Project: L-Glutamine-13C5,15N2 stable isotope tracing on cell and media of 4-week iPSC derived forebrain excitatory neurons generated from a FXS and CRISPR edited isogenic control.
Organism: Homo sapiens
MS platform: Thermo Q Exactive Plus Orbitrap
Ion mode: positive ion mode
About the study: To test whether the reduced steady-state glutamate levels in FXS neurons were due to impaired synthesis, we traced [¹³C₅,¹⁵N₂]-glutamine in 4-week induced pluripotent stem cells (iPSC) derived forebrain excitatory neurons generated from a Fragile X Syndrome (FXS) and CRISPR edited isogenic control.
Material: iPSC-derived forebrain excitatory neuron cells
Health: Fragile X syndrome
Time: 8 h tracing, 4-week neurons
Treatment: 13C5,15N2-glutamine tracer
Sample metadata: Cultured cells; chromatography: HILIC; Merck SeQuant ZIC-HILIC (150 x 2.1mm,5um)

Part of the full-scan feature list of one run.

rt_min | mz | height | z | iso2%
1.00 | 134.118 | 2.8e4 | - | -
1.00 | 186.185 | 2.6e4 | - | -
1.02 | 241.180 | 3.3e4 | - | -
1.02 | 73.085 | 3.2e4 | - | -
1.02 | 210.113 | 2.8e4 | - | -
1.05 | 136.112 | 4.3e4 | - | -
1.05 | 297.242 | 4.1e4 | - | -
1.05 | 144.113 | 3.7e4 | - | -
1.05 | 95.024 | 3.6e4 | - | -
1.05 | 848.768 | 3.3e4 | - | -
1.05 | 103.132 | 3.1e4 | - | -
1.07 | 170.065 | 5.7e4 | - | -
1.07 | 150.066 | 4.3e4 | - | -
1.07 | 150.103 | 4.3e4 | - | -
1.07 | 101.035 | 3.4e4 | - | -
1.09 | 226.123 | 4.6e4 | - | -
1.12 | 166.123 | 5.1e4 | - | -
1.12 | 250.093 | 4.5e4 | - | -
1.12 | 160.901 | 3.8e4 | - | -
1.12 | 212.105 | 3.5e4 | - | -
1.12 | 127.062 | 3.3e4 | - | -
1.12 | 174.149 | 3.2e4 | - | -
1.12 | 335.130 | 3.0e4 | - | -
1.14 | 221.074 | 4.6e4 | - | -
1.14 | 87.056 | 4.5e4 | - | -
1.14 | 108.064 | 4.2e4 | - | -
1.14 | 256.263 | 4.0e4 | - | -
1.14 | 236.073 | 3.9e4 | - | -
1.14 | 105.034 | 3.9e4 | - | -
1.14 | 876.798 | 3.9e4 | - | -
1.14 | 179.049 | 3.9e4 | - | -
1.14 | 194.154 | 3.6e4 | - | -
1.14 | 233.078 | 3.4e4 | - | -
1.17 | 376.305 | 4.5e4 | - | -
1.17 | 215.158 | 4.4e4 | - | -
1.17 | 193.097 | 4.2e4 | - | -
1.17 | 191.093 | 4.2e4 | - | -
1.17 | 200.165 | 4.0e4 | - | -
1.17 | 482.405 | 3.8e4 | - | -
1.17 | 107.086 | 3.7e4 | - | -
